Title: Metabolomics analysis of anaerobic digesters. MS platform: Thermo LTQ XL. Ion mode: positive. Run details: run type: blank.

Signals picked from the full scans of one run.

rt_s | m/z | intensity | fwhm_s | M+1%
1175 | 277.105 | 1.0e4 | 43 | -
1175 | 168.122 | 8.2e3 | 24 | -
1175 | 256.950 | 5.6e3 | 9 | -
1176 | 146.094 | 1.5e4 | 13 | -
1176 | 302.305 | 1.3e4 | 37 | -
1176 | 153.089 | 9.7e3 | 13 | -
1176 | 139.992 | 8.2e3 | 7 | -
1177 | 158.996 | 1.4e5 | 35 | -
1179 | 131.081 | 5.8e3 | 11 | -
1180 | 69.044 | 6.4e3 | 5 | -
1180 | 178.125 | 2.6e4 | 8 | -
1180 | 59.066 | 6.5e3 | 7 | -
1181 | 82.970 | 1.2e4 | 127 | -
1181 | 406.202 | 1.1e4 | 60 | -
1181 | 200.042 | 7.0e3 | 7 | -
1181 | 194.117 | 6.7e3 | 5 | -
1181 | 499.374 | 6.2e3 | 5 | -
1182 | 287.116 | 1.1e5 | 32 | -
1182 | 164.079 | 1.3e4 | 21 | -
1182 | 267.172 | 9.7e3 | 19 | -
1182 | 547.403 | 7.4e3 | 7 | -
1184 | 166.114 | 1.2e4 | 29 | -
1184 | 98.975 | 8.5e3 | 5 | -
1184 | 321.131 | 7.6e3 | 28 | -
1186 | 79.990 | 9.8e3 | 4 | -
1186 | 104.107 | 8.5e3 | 6 | -
1186 | 139.990 | 6.8e3 | 8 | -
1187 | 289.113 | 6.9e3 | 11 | -
1187 | 59.067 | 6.4e3 | 14 | -
1188 | 325.072 | 1.2e4 | 16 | -
1189 | 164.140 | 1.3e4 | 16 | -
1189 | 112.895 | 2.9e4 | 24 | -
1189 | 358.367 | 9.8e3 | 16 | -
1189 | 155.154 | 8.3e3 | 31 | -
1190 | 165.109 | 2.6e5 | 9 | -
1190 | 98.975 | 9.9e3 | 8 | -
1190 | 198.950 | 8.4e3 | 13 | -
1190 | 207.159 | 7.0e3 | 12 | -
1191 | 165.965 | 7.8e3 | 15 | -
1191 | 66.149 | 7.2e3 | 22 | -
1192 | 117.113 | 1.0e4 | 9 | -
1193 | 114.091 | 1.6e4 | 52 | -
1193 | 98.975 | 1.3e4 | 7 | -
1193 | 202.027 | 6.0e3 | 12 | -
1194 | 164.113 | 6.6e4 | 6 | -
1194 | 326.067 | 1.4e4 | 28 | -
1194 | 286.106 | 1.4e4 | 56 | -
1194 | 200.019 | 1.3e4 | 17 | -
1194 | 269.100 | 5.7e3 | 12 | -
1195 | 139.991 | 1.0e4 | 13 | -
1195 | 158.983 | 8.0e3 | 13 | -
1196 | 206.992 | 8.0e3 | 19 | -
1198 | 218.996 | 1.4e4 | 9 | -
1198 | 56.049 | 6.5e3 | 5 | -
1198 | 81.988 | 3.6e4 | 13 | -
1199 | 163.968 | 1.4e4 | 49 | -
1199 | 158.984 | 1.2e4 | 6 | -
1199 | 138.938 | 1.1e4 | 31 | -
1200 | 480.279 | 1.2e4 | 7 | -
1200 | 184.045 | 9.2e3 | 17 | -
1202 | 140.001 | 2.9e5 | 20 | -
1202 | 101.071 | 7.8e4 | 252 | -
1202 | 199.180 | 8.5e3 | 28 | -
1202 | 356.352 | 7.7e3 | 7 | -
1202 | 289.114 | 6.9e3 | 13 | -
1203 | 146.099 | 1.3e4 | 56 | -
1203 | 241.528 | 8.4e3 | 5 | -
1204 | 286.120 | 3.6e4 | 13 | -
1204 | 325.073 | 1.8e4 | 14 | -
1204 | 286.108 | 1.8e4 | 10 | -
1204 | 183.047 | 1.4e4 | 10 | -
1204 | 406.202 | 8.6e3 | 8 | -
1204 | 109.076 | 7.3e3 | 10 | -
1204 | 194.656 | 7.2e3 | 80 | -
1205 | 83.060 | 1.4e4 | 12 | -
1205 | 165.965 | 1.1e4 | 18 | -
1205 | 77.004 | 5.5e3 | 6 | -
1206 | 59.059 | 3.7e4 | 15 | -
1206 | 146.094 | 1.5e4 | 11 | -
1206 | 158.000 | 6.0e3 | 13 | -
1206 | 482.404 | 5.3e3 | 13 | -
1206 | 97.076 | 5.2e3 | 4 | -
1206 | 81.520 | 6.1e3 | 6 | -
1207 | 411.321 | 1.0e4 | 17 | -
1207 | 141.005 | 9.3e3 | 34 | -
1207 | 328.321 | 7.0e3 | 7 | -
1208 | 207.159 | 9.7e3 | 7 | -
1208 | 107.055 | 5.8e3 | 10 | -
1208 | 289.109 | 5.1e3 | 4 | -
1209 | 136.940 | 7.5e4 | 81 | -
1209 | 268.103 | 1.4e4 | 61 | -
1209 | 104.107 | 1.1e4 | 73 | -
1209 | 69.044 | 7.5e3 | 15 | -
1209 | 198.950 | 4.9e3 | 8 | -
1210 | 326.067 | 1.8e4 | 20 | -
1210 | 158.986 | 1.1e4 | 13 | -
1211 | 118.086 | 2.7e4 | 9 | -
1211 | 120.966 | 1.7e4 | 30 | -
1211 | 289.113 | 8.6e3 | 12 | -
1211 | 130.058 | 7.2e3 | 19 | -
1211 | 185.021 | 7.0e3 | 8 | -
1213 | 140.001 | 2.2e5 | 4 | -
1213 | 499.373 | 8.3e3 | 7 | -
1214 | 109.076 | 9.5e3 | 19 | -
1214 | 151.096 | 8.9e3 | 13 | -
1214 | 278.955 | 5.1e3 | 12 | -
1215 | 164.106 | 6.7e4 | 6 | -
1216 | 251.184 | 7.0e3 | 7 | -
1217 | 200.027 | 1.1e4 | 12 | -
1218 | 286.108 | 1.4e4 | 8 | -
1218 | 164.079 | 1.1e4 | 8 | -
1218 | 60.057 | 1.1e4 | 17 | -
1218 | 306.263 | 8.0e3 | 13 | -
1218 | 391.223 | 7.8e3 | 11 | -
1218 | 163.132 | 7.7e3 | 5 | -
1218 | 328.320 | 6.9e3 | 7 | -
1218 | 195.122 | 6.9e3 | 5 | -
1218 | 200.042 | 6.0e3 | 8 | -
1219 | 165.109 | 2.8e5 | 28 | -
1219 | 117.113 | 1.7e4 | 23 | -
1219 | 164.119 | 1.4e4 | 7 | -
1220 | 164.101 | 1.1e4 | 5 | -
1220 | 400.000 | 8.3e3 | 6 | -
1220 | 194.117 | 6.7e3 | 22 | -
1221 | 268.097 | 1.5e4 | 23 | -
1222 | 56.049 | 8.9e3 | 19 | -
1223 | 217.049 | 9.2e3 | 30 | -
1223 | 289.113 | 7.9e3 | 23 | -
1224 | 140.002 | 2.0e5 | 6 | -
1224 | 507.327 | 7.7e3 | 18 | -
1224 | 138.938 | 7.2e3 | 10 | -
1224 | 288.117 | 1.1e4 | 35 | -
1225 | 164.106 | 5.0e4 | 9 | -
1225 | 256.965 | 1.7e4 | 9 | -
1226 | 321.130 | 5.8e3 | 7 | -
1226 | 202.027 | 5.5e3 | 6 | -
1227 | 165.109 | 2.9e5 | 5 | -
1227 | 181.028 | 2.9e5 | 15 | -
1227 | 158.985 | 8.0e3 | 35 | -
1227 | 243.287 | 7.0e3 | 21 | -
1228 | 164.140 | 1.5e4 | 14 | -
1229 | 164.123 | 8.8e3 | 17 | -
1229 | 399.999 | 6.8e3 | 5 | -
1229 | 195.122 | 5.1e3 | 6 | -
1230 | 165.109 | 2.5e5 | 6 | -
1230 | 164.115 | 3.4e4 | 23 | -
1230 | 112.896 | 2.2e4 | 16 | -
1230 | 268.097 | 1.9e4 | 9 | -
1230 | 165.965 | 7.4e3 | 33 | -
1230 | 356.352 | 6.9e3 | 30 | -
1230 | 69.044 | 4.9e3 | 14 | -
1231 | 158.996 | 5.2e4 | 48 | -
1231 | 146.093 | 2.2e4 | 10 | -
1231 | 155.154 | 1.0e4 | 79 | -
1231 | 81.044 | 9.9e3 | 9 | -
1231 | 151.096 | 9.6e3 | 17 | -
1232 | 164.140 | 1.6e4 | 5 | -
1232 | 306.264 | 9.8e3 | 10 | -
1232 | 164.099 | 9.5e3 | 9 | -
1233 | 326.067 | 1.4e4 | 18 | -
1233 | 302.305 | 9.5e3 | 74 | -
1233 | 95.060 | 7.5e3 | 10 | -
1233 | 247.209 | 6.7e3 | 7 | -
1233 | 256.951 | 6.4e3 | 7 | -
1233 | 224.128 | 6.3e3 | 10 | -
1233 | 193.142 | 5.9e3 | 32 | -
1234 | 164.106 | 8.3e4 | 13 | -
1234 | 286.106 | 1.9e4 | 38 | -
1234 | 200.018 | 1.0e4 | 12 | -
1234 | 193.144 | 6.7e3 | 6 | -
1235 | 140.001 | 2.2e5 | 32 | -
1235 | 164.113 | 6.8e4 | 26 | -
1235 | 164.103 | 2.8e4 | 13 | -
1235 | 176.139 | 2.3e4 | 24 | -
1235 | 123.093 | 8.3e3 | 6 | -
1236 | 165.109 | 2.6e5 | 5 | 6
1237 | 164.140 | 1.6e4 | 12 | -
1237 | 164.171 | 1.6e4 | 207 | -
1237 | 100.112 | 5.4e3 | 5 | -
1238 | 590.425 | 1.3e4 | 40 | -
1238 | 164.124 | 8.4e3 | 10 | -
1238 | 568.333 | 5.5e3 | 6 | -
1239 | 164.096 | 9.0e3 | 8 | -
1239 | 243.287 | 8.8e3 | 25 | -
1240 | 199.180 | 8.9e3 | 32 | -
1241 | 146.094 | 2.5e4 | 13 | -
1241 | 150.094 | 1.5e4 | 5 | -
1242 | 463.302 | 1.1e4 | 41 | -
1242 | 328.321 | 6.4e3 | 14 | -
1243 | 286.121 | 1.2e4 | 27 | -
1243 | 167.110 | 1.0e4 | 49 | -
1243 | 193.143 | 8.8e3 | 9 | -
1243 | 207.159 | 7.0e3 | 8 | -
1243 | 195.122 | 6.4e3 | 8 | -
1243 | 172.152 | 8.9e3 | 4 | -
1243 | 56.049 | 7.8e3 | 14 | -
1243 | 131.162 | 5.4e3 | 4 | -
1243 | 400.000 | 5.3e3 | 10 | -
1244 | 378.321 | 8.8e3 | 25 | -
1244 | 306.263 | 8.6e3 | 31 | -
